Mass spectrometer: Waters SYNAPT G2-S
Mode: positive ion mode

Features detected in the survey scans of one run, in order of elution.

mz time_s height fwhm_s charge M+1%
237.085 315 1.1e3 8 - -
197.092 315 6.7e2 12 - -
447.218 315 4.5e2 10 - -
309.059 315 4.4e2 10 - -
263.097 316 1.6e3 6 - -
377.194 316 7.3e2 14 - -
469.198 316 6.3e2 9 - -
415.222 316 5.5e2 5 - -
462.218 316 5.3e2 19 - -
455.212 316 4.8e2 10 - -
713.068 316 4.7e2 10 - -
322.137 317 1.8e3 18 - -
330.166 317 1.5e3 9 - -
443.202 317 1.5e3 14 1 38
241.116 317 7.5e2 9 - -
383.153 317 5.5e2 10 - -
254.120 317 4.9e2 13 - -
399.188 317 4.4e2 17 - -
474.261 317 4.4e2 9 - -
348.176 318 3.1e3 9 - -
370.159 318 1.8e3 22 - -
219.134 318 8.2e2 9 - -
462.226 318 4.5e2 8 - -
330.203 319 2.2e3 9 1 19
344.180 319 6.8e2 16 - -
425.194 319 5.6e2 11 - -
417.232 319 5.1e2 7 - -
373.210 319 5.1e2 9 - -
295.128 319 4.6e2 7 - -
303.096 320 1.7e3 22 - -
260.197 320 5.9e2 7 - -
342.107 320 5.8e2 11 - -
269.018 320 5.2e2 30 - -
283.128 320 4.5e2 28 - -
483.219 321 1.1e3 7 - -
272.161 321 5.8e2 8 - -
349.177 321 4.5e2 17 - -
261.144 322 1.7e3 14 - -
589.139 322 1.5e3 6 - -
339.165 322 9.7e2 10 - -
505.204 322 8.2e2 10 - -
354.164 322 6.7e2 7 - -
580.910 322 6.6e2 48 - -
221.122 322 6.0e2 16 - -
182.058 322 6.0e2 13 - -
391.208 322 4.4e2 8 - -
416.286 323 1.5e3 10 - -
611.123 323 8.1e2 5 - -
453.199 323 7.8e2 8 - -
231.113 323 6.6e2 28 - -
369.034 324 2.5e3 10 - -
414.270 324 1.1e3 7 - -
475.180 324 1.1e3 6 - -
488.982 324 1.0e3 8 - -
361.172 324 8.7e2 10 - -
260.160 324 5.1e2 11 - -
646.314 326 2.0e3 7 1 35
323.662 326 1.9e3 6 - -
338.133 326 1.6e3 9 - -
356.143 326 1.5e3 6 - -
324.857 326 1.2e3 6 3 52
431.193 326 9.5e2 8 - -
508.251 326 6.3e2 8 - -
520.897 326 6.1e2 48 - -
433.228 326 5.8e2 10 - -
472.246 326 5.5e2 7 - -
389.206 326 5.3e2 9 - -
499.261 326 5.2e2 6 - -
668.295 326 5.2e2 5 - -
334.651 326 5.0e2 7 - -
245.151 326 4.6e2 8 - -
316.186 327 2.3e3 8 - -
390.186 327 1.8e3 9 - -
396.181 327 1.1e3 9 - -
378.966 327 1.0e3 34 - -
575.314 327 9.0e2 5 - -
373.206 327 5.8e2 9 - -
476.935 327 4.7e2 37 - -
382.244 328 1.6e3 7 - -
412.170 328 1.3e3 6 - -
188.317 328 8.9e2 13 - -
439.265 328 8.8e2 4 - -
621.261 328 7.2e2 10 - -
189.125 328 4.5e2 18 - -
207.113 329 2.1e3 7 1 16
118.087 329 1.7e3 4 - -
374.204 329 9.1e2 9 - -
498.915 329 8.7e2 34 - -
474.292 329 7.5e2 6 - -
267.019 329 7.4e2 47 - -
524.199 329 5.8e2 26 - -
317.185 329 5.6e2 14 - -
444.984 329 5.3e2 35 - -
275.100 330 5.7e3 7 1 16
202.107 330 5.0e3 7 - -
166.086 330 4.5e3 10 1 9
184.097 330 2.8e3 7 - -
573.146 330 2.2e3 5 1 21
188.164 330 1.9e3 6 - -
235.108 330 1.6e3 10 - -
302.207 330 1.1e3 5 - -
188.188 330 1.0e3 13 - -
317.111 330 9.8e2 27 - -
595.126 330 7.6e2 5 - -
485.239 330 5.4e2 16 - -
437.217 330 4.6e2 7 - -
306.107 330 4.6e2 11 - -
277.118 331 3.5e3 27 - -
819.343 331 2.7e3 6 1 39
410.175 331 2.6e3 6 2 48
658.276 331 1.4e3 6 - -
518.317 331 1.4e3 6 - -
335.106 331 1.3e3 6 - -
163.108 331 8.5e2 6 - -
162.076 331 8.5e2 6 - -
188.018 331 8.5e2 8 - -
352.148 331 8.4e2 10 - -
841.325 331 7.6e2 6 - -
446.236 331 7.1e2 10 - -
421.161 331 6.2e2 9 - -
500.279 331 6.1e2 13 - -
366.205 331 5.5e2 6 - -
326.182 332 1.3e3 6 - -
422.201 332 1.3e3 7 - -
411.182 332 1.2e3 14 - -
161.079 332 8.1e2 15 - -
381.177 332 6.8e2 5 - -
380.188 332 5.4e2 16 - -
345.213 332 5.0e2 19 - -
393.219 332 4.6e2 5 - -
460.240 333 5.1e3 6 1 26
346.197 333 2.7e3 5 - -
482.222 333 2.1e3 4 - -
358.197 333 1.9e3 7 - -
471.108 333 1.5e3 44 - -
403.226 333 1.1e3 7 - -
389.202 333 1.1e3 17 - -
269.110 333 9.3e2 7 - -
473.108 333 7.8e2 43 - -
359.188 333 7.6e2 26 - -
337.141 333 6.5e2 9 - -
188.351 333 6.5e2 10 - -
444.291 333 4.8e2 5 - -
387.224 333 4.6e2 7 - -
201.123 334 2.7e3 9 - -
211.108 334 2.5e3 8 1 14
395.156 334 2.2e3 7 - -
247.129 334 2.0e3 8 - -
213.160 334 1.2e3 7 - -
169.097 334 8.5e2 9 - -
369.176 334 6.6e2 12 - -
294.145 334 4.9e2 14 - -
240.085 334 4.5e2 6 - -
250.116 335 7.2e3 8 - -
254.009 335 1.8e3 10 - -
417.138 335 1.6e3 9 - -
457.182 335 1.3e3 9 1 33
423.197 335 1.0e3 13 - -
185.165 335 9.1e2 8 - -
451.228 335 7.4e2 9 - -
336.155 335 6.5e2 8 - -
278.121 335 6.0e2 31 - -
133.061 335 6.0e2 7 - -
400.219 335 6.0e2 10 - -
228.135 335 6.0e2 11 - -
336.116 335 5.7e2 11 - -
244.127 335 5.2e2 19 - -
203.052 335 5.2e2 14 - -
370.066 335 4.4e2 9 - -
318.165 336 5.1e3 6 - -
253.152 336 2.8e3 4 1 17
281.112 336 2.1e3 19 1 17
414.236 336 8.3e2 8 - -
269.160 336 6.4e2 19 - -
400.948 336 5.7e2 17 - -
312.154 336 5.2e2 21 - -
362.133 336 4.4e2 5 - -
448.214 336 4.4e2 9 - -
229.118 337 3.7e3 11 1 14
183.113 337 2.1e3 12 - -
263.102 337 1.2e3 10 - -
425.251 337 1.1e3 7 - -
424.215 337 9.9e2 7 - -
380.175 337 7.8e2 7 - -
254.646 337 6.1e2 6 - -
226.157 337 4.4e2 4 - -
251.100 338 5.5e3 12 1 14
377.190 338 2.1e3 26 - -
334.197 338 1.6e3 5 - -
368.229 338 1.3e3 10 - -
376.175 338 1.0e3 15 - -
371.050 338 9.9e2 10 - -
298.175 338 9.4e2 4 - -
200.070 338 7.2e2 7 - -
182.066 338 7.0e2 6 - -
361.208 338 6.3e2 10 - -
329.178 338 5.6e2 20 - -
273.083 338 5.5e2 8 - -
302.111 339 2.0e3 9 - -
455.175 339 1.4e3 13 1 44
385.255 339 1.1e3 6 - -
436.227 339 9.1e2 11 - -
474.265 339 9.1e2 6 - -
329.182 339 8.6e2 6 - -
288.202 339 7.3e2 26 - -
246.077 339 6.5e2 12 - -
141.102 339 6.2e2 24 - -
197.128 339 5.7e2 25 - -
433.193 340 2.3e3 14 - -
519.292 340 1.4e3 12 - -
451.180 340 8.5e2 19 - -
361.173 340 8.3e2 10 - -
466.190 340 7.7e2 5 - -
322.187 340 7.3e2 9 - -
391.210 340 6.6e2 15 - -
429.198 340 5.9e2 19 - -
288.199 340 5.4e2 15 - -
573.085 340 5.2e2 5 - -
366.108 340 4.7e2 8 - -
437.213 341 1.7e3 7 - -
561.266 341 1.4e3 12 - -
158.060 341 1.0e3 129 - -
499.109 341 9.6e2 5 - -
373.211 341 9.5e2 10 - -
462.218 341 6.9e2 13 - -
366.214 341 6.5e2 5 - -
306.145 341 5.2e2 9 - -
309.178 341 5.2e2 5 - -
484.199 341 4.8e2 14 - -
472.240 342 3.0e3 7 1 22
159.068 342 9.0e2 29 - -
375.197 342 7.5e2 8 - -
427.180 342 7.1e2 16 1 41
550.234 342 5.7e2 11 - -
366.169 342 5.4e2 16 - -
413.199 342 5.2e2 6 - -
171.149 342 4.5e2 30 - -
435.208 342 4.4e2 14 - -
456.318 343 2.5e3 6 - -
388.219 343 8.8e2 8 - -
423.233 343 8.7e2 6 - -
264.168 343 7.5e2 8 - -
494.231 343 6.6e2 11 - -
588.336 344 2.2e3 7 - -
324.156 344 1.9e3 11 2 27
677.123 344 1.3e3 8 - -
482.943 344 7.8e2 38 - -
286.177 344 7.7e2 20 - -
339.066 344 7.1e2 6 - -
261.091 344 5.6e2 9 - -
408.194 344 5.5e2 15 - -
457.220 344 4.5e2 8 - -
279.110 346 5.9e3 8 - -
259.144 346 2.4e3 8 1 18
283.072 346 1.0e3 10 - -
260.197 346 5.0e2 16 - -
412.115 346 4.4e2 12 - -
323.661 347 2.8e3 7 - -
646.316 347 2.2e3 7 - -
330.202 347 1.4e3 5 - -
264.160 347 8.5e2 12 - -
367.153 347 8.0e2 12 - -
353.083 347 7.3e2 7 - -
150.058 347 7.3e2 7 - -
518.291 347 5.1e2 7 - -
480.254 347 4.7e2 26 - -
459.248 347 4.5e2 9 - -
245.090 348 3.6e3 6 - -
274.187 348 1.3e3 8 - -
369.175 348 7.3e2 9 - -
385.163 348 6.0e2 7 - -
310.175 348 6.0e2 16 - -
331.200 348 5.0e2 11 - -
120.081 349 6.1e3 8 1 9
225.160 349 5.8e3 13 1 15
373.256 349 5.7e3 9 1 19
223.108 349 4.1e3 7 - -
210.052 349 1.6e3 33 - -
177.102 349 1.5e3 8 - -
381.247 349 1.1e3 8 - -
353.179 349 1.0e3 11 - -
443.163 349 8.1e2 12 - -
399.181 349 7.2e2 11 - -
391.193 349 4.8e2 7 - -
584.059 349 4.4e2 17 - -
356.136 349 4.4e2 5 - -
359.265 350 7.9e3 7 1 18
285.134 350 4.9e3 8 1 20
253.153 350 4.4e3 6 - -
525.812 350 2.2e3 5 2 65
185.165 350 1.6e3 7 - -
358.197 350 5.3e2 12 - -
401.286 350 4.8e2 4 - -
230.079 350 4.5e2 12 - -
344.182 351 1.3e3 15 - -
384.174 351 8.3e2 10 - -
250.064 351 8.0e2 18 - -
488.305 351 7.9e2 5 - -
188.502 351 7.6e2 8 - -
612.309 351 7.6e2 6 - -
134.060 351 7.2e2 12 - -
189.296 351 6.1e2 5 - -
189.223 351 5.9e2 10 - -
478.263 351 5.7e2 13 - -
263.102 351 4.5e2 10 - -
490.214 352 6.8e3 6 1 23
561.074 352 4.5e3 10 1 24
463.106 352 3.7e3 10 1 30
362.192 352 2.2e3 8 1 18
512.196 352 1.9e3 13 1 27
203.082 352 1.8e3 12 - -
583.056 352 1.8e3 13 - -
491.216 352 1.7e3 10 - -
551.107 352 5.7e2 18 1 56
450.234 352 5.4e2 13 - -
127.054 352 5.4e2 11 - -
346.152 352 4.8e2 8 - -
374.202 352 4.6e2 9 - -
289.051 352 4.6e2 36 - -
115.054 353 9.0e3 11 - -
545.101 353 7.3e3 11 1 23
308.172 353 5.1e3 6 1 20
407.170 353 3.0e3 10 - -
141.057 353 2.9e3 11 - -
701.357 353 2.4e3 6 1 25
188.337 353 2.0e3 8 - -
131.071 353 1.9e3 7 - -
140.050 353 1.9e3 11 - -
188.444 353 1.5e3 12 - -
243.044 353 1.3e3 12 - -
472.285 353 8.3e2 12 - -
175.087 353 8.1e2 46 - -
157.076 353 7.9e2 15 - -
431.214 353 7.4e2 20 - -
429.147 353 7.0e2 6 - -
336.134 353 5.3e2 7 - -
233.113 353 5.2e2 12 - -
611.250 353 5.1e2 5 - -
294.145 353 4.6e2 7 - -
351.180 353 4.5e2 6 - -
529.124 354 3.4e3 9 1 37
447.135 354 2.0e3 9 1 24
637.236 354 1.6e3 9 1 43
348.160 354 1.4e3 14 - -
666.188 354 9.7e2 7 - -
499.299 354 9.7e2 7 - -
344.139 354 7.7e2 7 - -
219.076 354 7.4e2 10 - -
681.014 354 6.6e2 9 - -
259.016 354 5.5e2 13 - -
305.021 354 4.9e2 9 - -
320.138 354 4.7e2 8 - -
294.993 354 4.7e2 25 - -
433.146 354 4.6e2 10 - -
499.082 354 4.5e2 6 - -
574.129 355 6.1e3 5 1 22
221.092 355 1.8e3 14 - -
350.172 355 1.4e3 14 - -
158.084 355 1.1e3 10 - -
693.118 355 8.7e2 8 - -
182.058 355 7.2e2 22 - -
601.404 355 7.2e2 7 - -
381.177 355 5.9e2 7 - -
146.295 355 5.7e2 8 - -
567.079 355 5.4e2 8 - -
341.012 356 3.6e3 46 1 17
259.106 356 2.0e3 14 - -
460.960 356 2.0e3 49 - -
596.111 356 8.8e2 4 - -
482.307 356 8.6e2 17 - -
301.205 356 7.5e2 6 - -
546.290 356 7.1e2 7 - -
485.089 356 6.9e2 12 - -
385.256 356 6.0e2 11 - -
276.134 356 5.8e2 10 - -
376.176 356 5.6e2 8 - -
317.186 356 5.1e2 7 - -
167.088 356 5.0e2 21 - -
237.123 357 5.1e3 14 1 18
407.229 357 3.1e3 19 - -
401.203 357 2.1e3 7 1 24
356.984 357 1.6e3 46 - -
423.182 357 1.6e3 7 - -
427.246 357 1.5e3 7 - -
285.503 357 1.4e3 5 - -
752.368 357 1.0e3 6 - -
385.161 357 4.9e2 5 - -
249.061 359 4.5e3 34 - -
419.213 359 3.0e3 15 1 28
316.187 359 2.5e3 9 - -
334.161 359 2.3e3 12 - -
825.482 359 1.7e3 6 1 46
426.235 359 9.8e2 6 - -
325.034 359 9.2e2 35 - -
377.193 359 7.6e2 11 - -
448.214 359 6.6e2 4 - -
264.145 359 5.3e2 15 - -
605.038 359 5.3e2 11 - -
398.154 359 5.2e2 8 - -
485.254 359 5.0e2 9 - -
